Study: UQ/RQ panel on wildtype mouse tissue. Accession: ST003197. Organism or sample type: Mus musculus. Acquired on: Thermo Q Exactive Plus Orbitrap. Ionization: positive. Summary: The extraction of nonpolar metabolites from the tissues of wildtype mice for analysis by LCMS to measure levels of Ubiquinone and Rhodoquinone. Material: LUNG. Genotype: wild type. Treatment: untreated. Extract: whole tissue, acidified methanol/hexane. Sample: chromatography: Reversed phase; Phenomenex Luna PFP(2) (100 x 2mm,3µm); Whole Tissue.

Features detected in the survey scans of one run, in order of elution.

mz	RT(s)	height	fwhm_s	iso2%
650.433	408	2.9e4	32	-
941.740	409	4.3e4	6	-
635.407	409	3.5e4	7	-
688.519	409	2.7e4	33	-
965.694	409	2.7e4	6	-
847.636	409	2.4e4	8	-
645.452	409	2.3e4	10	-
651.448	409	2.3e4	5	-
652.440	409	2.1e4	11	-
691.489	409	2.0e4	7	-
931.650	410	3.7e4	6	-
633.443	410	2.4e4	8	-
743.433	410	4.0e4	37	-
854.169	410	3.7e4	9	58
753.492	410	3.4e4	31	-
797.534	410	2.7e4	8	-
975.752	410	2.4e4	3	-
714.447	411	4.6e4	82	-
967.645	411	4.5e4	10	-
853.173	411	4.0e4	9	-
796.514	411	3.4e4	9	-
993.672	411	3.2e4	15	-
688.397	411	2.8e4	52	-
964.716	411	2.7e4	11	-
758.590	411	2.5e4	6	-
666.461	411	2.4e4	29	-
839.651	411	2.4e4	7	-
877.593	411	2.2e4	29	-
627.396	411	2.2e4	14	-
873.724	411	2.2e4	10	-
763.505	411	2.0e4	5	-
828.730	412	3.5e4	8	-
749.531	412	2.5e4	17	-
902.657	412	2.2e4	5	-
815.642	412	2.0e4	28	-
822.769	413	3.7e4	7	-
855.168	413	3.3e4	7	-
688.391	413	2.9e4	14	-
810.542	413	2.3e4	13	-
601.515	413	3.6e4	12	-
930.705	413	2.6e4	15	-
609.349	413	2.3e4	14	-
872.714	414	5.4e4	11	-
887.718	414	5.1e4	17	-
880.612	414	4.4e4	9	-
841.682	414	4.3e4	6	-
705.504	414	2.8e4	27	-
954.719	414	2.6e4	27	-
932.770	414	2.6e4	11	-
845.610	414	2.4e4	6	-
600.608	414	2.4e4	47	-
618.620	414	2.3e4	86	-
849.603	414	2.3e4	11	-
640.588	414	2.1e4	24	-
830.637	414	2.1e4	14	-
915.712	415	4.7e4	14	-
931.681	415	3.5e4	4	-
807.529	415	2.7e4	5	-
942.722	415	2.5e4	19	-
833.435	415	2.4e4	41	-
851.574	415	2.2e4	4	-
890.648	415	2.1e4	15	-
979.699	415	2.1e4	6	-
716.557	415	2.1e4	14	-
703.497	415	2.0e4	6	-
811.568	415	2.4e4	5	-
967.650	416	5.1e4	31	-
924.783	416	4.0e4	8	-
644.493	416	3.1e4	38	-
969.688	416	3.1e4	12	-
902.674	416	2.8e4	12	-
751.497	416	2.8e4	15	-
789.537	416	2.3e4	12	-
862.620	416	2.1e4	13	-
750.509	416	2.0e4	13	-
606.411	416	2.0e4	30	-
799.574	416	4.6e4	22	-
928.707	416	4.1e4	33	-
955.726	416	2.8e4	4	-
623.380	416	2.5e4	18	-
971.742	416	2.4e4	4	-
733.558	416	2.4e4	8	-
647.460	417	4.0e4	7	-
957.800	417	3.2e4	7	-
796.537	417	3.1e4	34	-
723.474	417	2.9e4	21	-
675.485	417	2.8e4	9	-
856.650	417	2.6e4	5	-
671.463	417	2.4e4	13	-
972.745	417	2.4e4	11	-
801.467	417	2.3e4	85	-
926.664	418	2.8e4	9	-
838.598	418	2.1e4	20	-
973.761	419	5.3e4	16	43
861.642	420	2.8e4	5	-
645.452	420	2.4e4	20	-
672.535	420	2.0e4	6	-
905.623	421	4.6e4	6	-
899.691	421	3.5e4	6	-
864.608	421	2.9e4	4	-
859.683	421	2.8e4	10	-
872.750	421	2.6e4	5	-
811.578	421	2.5e4	4	-
609.360	421	2.3e4	7	-
970.721	421	2.0e4	53	-
647.473	422	3.7e4	6	-
839.664	422	3.0e4	10	-
955.728	422	2.6e4	5	-
691.501	422	2.1e4	6	-
901.668	423	2.8e4	8	-
880.614	423	3.6e4	7	-
675.503	423	2.1e4	6	-
931.766	424	4.3e4	9	-
639.335	424	5.0e4	6	-
932.798	424	3.7e4	7	-
888.789	424	3.1e4	4	-
906.624	424	2.8e4	8	-
969.687	424	2.7e4	4	-
787.440	424	2.6e4	5	-
751.501	424	2.4e4	4	-
825.583	424	2.3e4	11	-
851.569	424	2.3e4	14	-
930.729	424	2.2e4	4	-
786.599	424	2.2e4	8	-
971.742	424	2.2e4	5	-
979.704	424	2.0e4	8	-
621.431	425	5.2e4	5	-
914.722	425	4.3e4	9	-
679.462	425	3.4e4	10	-
856.644	425	2.8e4	31	-
968.672	425	2.2e4	6	-
929.705	426	4.1e4	25	-
616.590	426	2.9e4	28	-
952.683	427	3.5e4	49	-
644.379	427	2.2e4	4	-
681.493	428	2.0e4	9	-
755.553	428	2.0e4	9	-
865.683	429	4.4e4	27	-
944.716	429	3.5e4	36	-
647.473	429	3.5e4	6	-
859.709	429	3.4e4	6	-
862.776	429	2.9e4	7	-
993.665	429	2.9e4	8	-
901.670	429	2.5e4	5	-
723.476	429	2.4e4	15	-
688.512	429	2.4e4	7	-
974.748	429	2.2e4	15	-
948.773	429	2.2e4	5	-
887.711	429	5.5e4	50	-
969.705	429	2.3e4	5	-
602.602	429	2.1e4	7	-
924.749	430	4.6e4	12	-
853.725	430	2.3e4	10	-
750.521	431	2.3e4	14	-
788.593	431	2.5e4	29	-
827.595	431	2.2e4	15	-
809.544	431	2.1e4	9	-
902.665	431	2.0e4	4	-
615.589	432	5.1e4	22	-
639.336	432	4.5e4	6	-
941.717	432	4.1e4	7	-
926.692	432	4.0e4	4	-
785.579	432	3.4e4	12	-
949.640	432	3.0e4	4	-
901.686	432	2.9e4	4	-
672.535	432	2.7e4	14	-
633.454	432	2.4e4	7	-
877.573	432	2.3e4	12	-
719.478	432	2.2e4	4	-
795.525	432	2.2e4	8	-
972.743	432	2.2e4	19	-
732.425	432	2.2e4	17	-
881.641	433	5.5e4	6	-
855.644	433	4.1e4	23	-
929.689	433	3.3e4	12	-
932.666	433	2.5e4	7	-
916.686	433	2.3e4	8	-
629.606	433	2.1e4	10	-
971.740	433	2.1e4	31	-
626.663	433	2.1e4	10	-
758.459	433	2.0e4	11	-
758.445	434	2.0e4	9	-
631.538	435	3.9e4	22	-
785.588	435	3.3e4	7	-
827.605	435	2.9e4	8	-
644.373	435	2.7e4	23	-
737.475	435	2.5e4	5	-
629.620	435	2.4e4	9	-
957.709	435	2.2e4	22	-
651.445	435	2.0e4	7	-
828.620	435	2.0e4	4	-
639.354	436	4.8e4	3	-
677.472	436	4.8e4	119	-
647.472	436	3.9e4	3	-
861.641	436	3.4e4	7	-
849.584	436	2.1e4	5	-
743.419	437	4.1e4	9	-
759.586	437	3.0e4	14	-
846.623	437	2.8e4	66	-
851.580	437	2.5e4	6	-
963.734	437	2.3e4	7	-
797.643	437	2.0e4	12	-
933.796	437	3.8e4	4	-
975.764	437	2.6e4	23	-
640.342	437	2.1e4	7	-
679.463	439	5.3e4	34	-
889.647	439	4.3e4	7	-
906.651	439	3.8e4	33	-
626.584	439	3.4e4	54	-
955.734	439	2.9e4	14	-
966.741	439	2.8e4	12	-
903.644	439	2.7e4	12	-
954.747	439	2.6e4	7	-
688.521	439	2.5e4	38	-
833.564	439	2.5e4	17	-
888.768	439	2.4e4	5	-
844.620	439	2.3e4	8	-
830.636	439	2.1e4	25	-
799.574	439	4.3e4	25	-
829.621	439	3.0e4	26	-
626.577	439	2.4e4	4	-
705.500	439	2.4e4	40	-
703.509	439	2.1e4	37	-
856.629	439	2.0e4	4	-
928.684	440	4.1e4	6	-
929.671	440	3.2e4	6	-
623.378	440	2.3e4	59	-
645.457	440	2.3e4	10	-
702.532	440	2.3e4	30	-
648.472	440	2.3e4	34	-
991.725	440	2.2e4	10	-
888.750	440	2.1e4	12	-
959.703	440	2.1e4	14	-
671.458	440	2.1e4	18	-
600.613	440	2.0e4	7	-
878.825	441	3.7e4	12	-
723.488	442	2.1e4	11	-
949.756	442	4.1e4	10	-
743.434	442	3.9e4	10	-
817.592	442	3.8e4	55	-
792.545	442	3.8e4	49	-
942.758	442	3.0e4	8	-
993.673	442	2.9e4	45	-
796.646	442	2.5e4	19	-
704.518	442	2.2e4	8	-
761.583	442	2.1e4	8	-
973.724	442	2.1e4	8	-
934.682	443	5.0e4	9	-
639.353	443	4.7e4	10	-
880.594	443	4.3e4	40	-
857.658	443	4.2e4	3	-
845.626	443	3.6e4	36	-
861.612	443	3.2e4	6	-
651.454	443	3.0e4	20	-
652.448	443	2.9e4	23	-
751.496	443	2.6e4	53	-
666.452	443	2.5e4	12	-
758.458	443	2.5e4	23	-
633.441	443	2.3e4	10	-
877.612	443	2.3e4	7	-
631.548	443	2.2e4	7	-
853.603	443	2.1e4	12	-
788.601	444	2.4e4	17	-
675.502	444	2.2e4	14	-
930.712	444	2.1e4	4	-
833.575	444	2.5e4	7	-
797.540	447	2.1e4	5	-
851.802	448	3.6e4	6	-
916.746	448	2.8e4	6	-
908.646	450	4.7e4	5	-
942.724	450	2.6e4	14	-
902.659	450	2.5e4	4	-
629.617	450	2.5e4	7	-
926.709	452	3.4e4	6	-
861.640	452	3.3e4	9	-
930.713	452	2.2e4	13	-
916.706	453	2.8e4	4	-
639.336	453	5.2e4	8	-
841.687	453	4.9e4	56	-
945.730	453	3.8e4	19	-
803.609	453	2.9e4	48	-
788.593	453	2.7e4	9	-
796.537	453	2.7e4	32	-
721.486	453	2.6e4	24	-
600.613	453	2.5e4	15	-
666.457	453	2.5e4	12	-
851.578	453	2.2e4	6	-
671.469	453	2.1e4	12	-
967.652	454	4.6e4	32	-
953.717	454	3.8e4	60	-
793.551	454	3.2e4	33	-
947.752	455	2.6e4	14	-
969.704	455	2.3e4	10	-
709.505	455	5.5e4	63	-
940.745	455	5.4e4	40	-
889.655	455	4.2e4	17	-
929.691	455	4.1e4	8	-
837.574	455	4.1e4	42	-
743.433	455	4.0e4	12	-
679.453	455	3.8e4	5	-
635.413	455	3.7e4	17	-
723.478	455	3.1e4	27	-
845.620	455	3.0e4	15	-
629.607	455	2.7e4	45	-
809.542	455	2.3e4	10	-
862.618	455	2.3e4	6	-
833.438	455	2.2e4	22	-
833.562	455	2.2e4	12	-
903.603	455	2.2e4	7	-
815.640	455	2.1e4	60	-
799.573	456	4.0e4	17	-
944.717	456	3.2e4	46	-
785.577	456	3.0e4	19	-
995.679	456	2.8e4	21	-
972.749	456	2.2e4	21	-
888.754	456	2.1e4	8	-
901.697	456	3.0e4	8	-
644.380	456	2.1e4	2	-
839.659	458	3.3e4	15	-
827.608	458	2.5e4	18	-
672.536	458	2.0e4	12	-
950.653	458	3.1e4	11	-
955.729	458	2.6e4	12	-
818.594	458	2.2e4	28	-
825.595	458	2.1e4	3	-
957.708	458	2.1e4	9	-
787.461	458	2.0e4	8	-
673.486	459	2.7e4	9	-
872.742	461	4.2e4	7	-
929.702	461	4.1e4	28	-
638.609	461	3.2e4	48	-
758.588	461	3.0e4	84	-
640.588	461	2.5e4	40	-
877.579	461	2.1e4	4	-
856.640	461	2.1e4	6	-
648.461	461	2.1e4	7	-
696.655	461	3.8e4	49	-
803.602	461	2.6e4	8	-
955.716	461	2.4e4	6	-
888.748	461	2.2e4	12	-
668.620	464	4.6e4	89	-
647.473	464	4.0e4	4	-
861.639	464	3.1e4	5	-
855.629	464	3.0e4	8	-
969.706	464	2.5e4	6	-
830.640	464	2.2e4	10	-
658.510	464	2.1e4	22	-
701.399	464	3.2e4	6	-
666.643	464	2.7e4	24	-
633.454	464	2.3e4	10	-
666.462	464	2.1e4	25	-
810.541	464	2.1e4	12	-
954.720	464	2.1e4	9	-
839.648	467	3.0e4	4	-
993.660	467	2.1e4	6	-
757.450	469	4.1e4	9	-
952.693	469	3.5e4	20	-
837.569	469	3.4e4	9	-
753.498	469	3.0e4	12	-
838.605	469	2.8e4	9	-
675.496	469	2.4e4	9	-
882.657	469	4.7e4	23	-
861.610	469	3.9e4	6	-
847.630	469	2.6e4	52	-
930.716	469	2.2e4	7	-
797.545	469	2.0e4	10	-
941.727	470	5.0e4	26	-
887.715	470	4.7e4	12	-
649.435	470	4.5e4	20	-
924.749	470	4.3e4	4	-
949.661	470	4.1e4	25	-
926.697	470	4.0e4	14	-
889.651	470	3.7e4	8	-
872.744	470	3.5e4	3	-
785.584	470	3.4e4	11	-
743.432	470	3.1e4	12	-
923.618	470	3.1e4	4	-
961.718	470	2.7e4	19	-
830.648	470	2.5e4	11	-
700.409	470	2.5e4	31	-
862.636	470	2.3e4	6	-
851.584	470	2.3e4	14	-
760.587	470	2.3e4	7	-
930.700	470	2.3e4	14	-
644.380	470	2.1e4	7	-
859.546	470	2.0e4	3	-
750.521	470	2.0e4	31	-
639.336	471	4.4e4	11	-
899.728	471	4.2e4	10	-
916.684	471	2.4e4	20	-
965.709	471	2.3e4	10	-
621.437	472	5.2e4	7	-
864.632	474	2.5e4	2	-
675.488	474	2.2e4	3	-
853.585	474	2.0e4	8	-
957.709	475	2.6e4	14	-
950.664	475	2.5e4	14	-
648.470	475	2.3e4	4	-
761.590	475	2.2e4	7	-
730.551	475	2.0e4	66	-
